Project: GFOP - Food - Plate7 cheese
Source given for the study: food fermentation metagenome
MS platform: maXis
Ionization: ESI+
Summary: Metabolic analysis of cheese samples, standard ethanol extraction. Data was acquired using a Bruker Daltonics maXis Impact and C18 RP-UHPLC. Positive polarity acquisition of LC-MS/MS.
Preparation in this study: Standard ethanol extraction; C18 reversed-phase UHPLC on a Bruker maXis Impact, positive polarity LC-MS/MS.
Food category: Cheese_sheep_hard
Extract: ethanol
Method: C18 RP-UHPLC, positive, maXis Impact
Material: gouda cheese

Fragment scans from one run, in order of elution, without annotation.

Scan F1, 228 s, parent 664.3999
{"productMz": [549.3373,436.2534,664.3992,408.2587,129.1016,550.3394,521.3428,337.1858,437.2570,450.2693], "i": [100,85,53,47,38,33,31,24,22,22]}

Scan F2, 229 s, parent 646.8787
{"productMz": [244.1281,147.0762,173.1274,245.1303,226.1518,634.4229,201.1238,217.1166,227.1022,325.2231], "i": [100,20,15,13,12,8,7,6,5,4]}

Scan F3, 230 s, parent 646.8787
{"productMz": [244.1274,147.0761,217.1174,245.1320,226.1523,498.2295,201.1225,173.1269,644.0092,634.4271], "i": [100,26,15,12,11,10,9,9,8,7]}

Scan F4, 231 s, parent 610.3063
{"productMz": [217.1169,296.1955,213.1228,197.1281,159.0923,169.1336,395.2601,297.1990,294.1228,195.0746], "i": [100,60,58,52,25,16,16,13,12,10]}

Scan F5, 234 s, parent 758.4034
{"productMz": [245.1122,489.2318,758.4020,560.2676,217.1322,246.1155,490.2354,199.1429,270.1798,392.1795], "i": [100,41,17,15,14,13,11,10,9,9]}

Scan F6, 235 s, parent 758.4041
{"productMz": [245.1118,489.2306,560.2695,246.1136,217.1324,758.4066,392.1790,199.1423,367.2332,490.2321], "i": [100,40,17,16,16,15,11,11,10,10]}

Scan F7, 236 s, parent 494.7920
{"productMz": [244.1268,147.0754,436.2542,129.1011,408.2585,130.0488,227.1009,181.0957,245.1310,450.2698], "i": [100,50,42,28,28,18,17,13,11,11]}

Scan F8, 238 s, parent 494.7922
{"productMz": [244.1277,147.0750,436.2518,129.1012,408.2572,130.0493,70.0658,209.0895,227.1015,181.0958], "i": [100,52,41,40,35,20,17,16,16,16]}

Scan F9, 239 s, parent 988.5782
{"productMz": [988.5764,745.4598,549.3345,244.1264,440.2462,436.2539,550.3417,746.4594,717.4633,450.2684], "i": [100,24,16,14,9,8,7,6,5,3]}

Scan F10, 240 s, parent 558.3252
{"productMz": [360.1890,263.1373,361.1926,264.1417,171.1491,199.1434,195.1114,70.0662,362.1968,126.0539], "i": [100,82,23,13,7,5,4,4,3,3]}

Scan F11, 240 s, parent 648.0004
{"productMz": [217.1173,183.1102,211.1059,228.1319,399.1633,200.1387,70.0664,159.0900,284.1357,256.1408], "i": [100,31,28,25,15,14,14,14,13,12]}

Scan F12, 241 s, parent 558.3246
{"productMz": [360.1891,263.1371,361.1915,264.1401,171.1477,195.1109,126.0545,199.1428,70.0652,362.1924], "i": [100,82,22,14,6,5,5,4,4,3]}

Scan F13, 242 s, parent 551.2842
{"productMz": [203.1188,263.1371,226.1535,129.1011,158.0977,231.1207,169.1327,136.0749,70.0658,266.1607], "i": [100,100,61,44,41,32,24,23,20,16]}

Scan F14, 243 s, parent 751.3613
{"productMz": [489.2316,751.3607,263.1378,326.1693,261.1211,490.2349,360.1892,233.1260,197.1267,461.2356], "i": [100,99,63,44,40,25,25,24,20,19]}

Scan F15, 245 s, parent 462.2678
{"productMz": [136.0748,233.1267,405.7265,261.1219,235.1420,406.2261,239.1486,70.0655,86.0958,402.2072], "i": [100,84,62,48,47,38,33,25,25,24]}

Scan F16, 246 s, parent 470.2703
{"productMz": [229.1523,155.0802,127.0855,70.0655,410.2472,342.2002,467.2690,230.1554,439.2747,382.2524], "i": [100,50,30,29,27,20,19,15,13,13]}

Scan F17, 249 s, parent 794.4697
{"productMz": [794.4702,566.3245,679.4077,453.2424,538.3286,567.3295,340.1585,680.4086,454.2468,651.4143], "i": [100,82,74,70,37,31,29,22,20,17]}

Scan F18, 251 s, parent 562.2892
{"productMz": [263.1366,120.0796,226.1527,536.2816,264.1400,373.2203,326.1678,70.0655,389.2152,217.1315], "i": [100,27,27,25,18,15,13,13,11,11]}

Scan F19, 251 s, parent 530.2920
{"productMz": [229.1524,155.0800,127.0852,230.1557,284.1374,302.1456,274.1519,70.0647,376.2191,120.0797], "i": [100,48,25,15,8,6,5,5,4,4]}

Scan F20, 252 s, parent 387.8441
{"productMz": [120.0798,103.0532,307.1481,298.1454,121.0844,271.1246,362.6695,376.6606,107.0480,187.1082], "i": [100,14,12,12,11,10,8,7,5,5]}

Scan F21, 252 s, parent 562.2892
{"productMz": [263.1363,226.1528,120.0793,536.2808,373.2200,70.0655,264.1392,129.1007,326.1679,217.1315], "i": [100,33,31,28,16,16,15,14,14,13]}

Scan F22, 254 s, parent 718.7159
{"productMz": [217.1163,185.1629,213.1575,86.0961,228.1322,70.0657,399.1610,318.1620,256.1401,218.1203], "i": [100,71,57,25,12,10,10,10,9,9]}

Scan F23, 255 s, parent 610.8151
{"productMz": [263.1371,217.1313,226.1530,245.1252,264.1385,389.2160,326.1671,120.0789,166.0850,129.1011], "i": [100,66,34,21,19,19,17,11,11,11]}

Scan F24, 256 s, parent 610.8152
{"productMz": [263.1366,217.1309,226.1525,245.1270,264.1407,70.0653,389.2143,326.1680,129.1011,120.0789], "i": [100,67,38,25,22,22,18,17,14,12]}

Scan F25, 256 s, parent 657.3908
{"productMz": [360.1877,263.1363,361.1921,199.1417,264.1397,171.1469,459.2555,197.1264,298.2107,362.1938], "i": [100,33,22,12,6,5,4,4,3,3]}

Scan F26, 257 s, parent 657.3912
{"productMz": [360.1884,263.1360,361.1919,199.1420,171.1475,264.1386,459.2543,197.1263,298.2092,362.1926], "i": [100,43,21,14,7,6,5,4,4,3]}

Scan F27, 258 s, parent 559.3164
{"productMz": [185.1629,213.1585,244.0902,358.1330,86.0956,228.1318,322.1843,435.2694,305.1585,216.0959], "i": [100,39,39,30,30,23,20,20,17,16]}

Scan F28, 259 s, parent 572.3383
{"productMz": [473.2712,376.2191,474.2741,197.1261,169.1318,217.1312,245.1256,279.1671,572.3383,360.1883], "i": [100,34,31,30,29,19,17,14,14,8]}

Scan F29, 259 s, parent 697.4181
{"productMz": [356.1897,243.1061,469.2733,229.1523,339.1646,338.1793,311.1684,357.1934,226.0810,451.2622], "i": [100,71,35,25,22,21,21,17,13,11]}

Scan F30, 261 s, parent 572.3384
{"productMz": [473.2709,200.1368,376.2193,169.1316,474.2738,197.1262,229.1518,228.1316,217.1306,245.1256], "i": [100,35,34,30,29,29,26,19,19,18]}
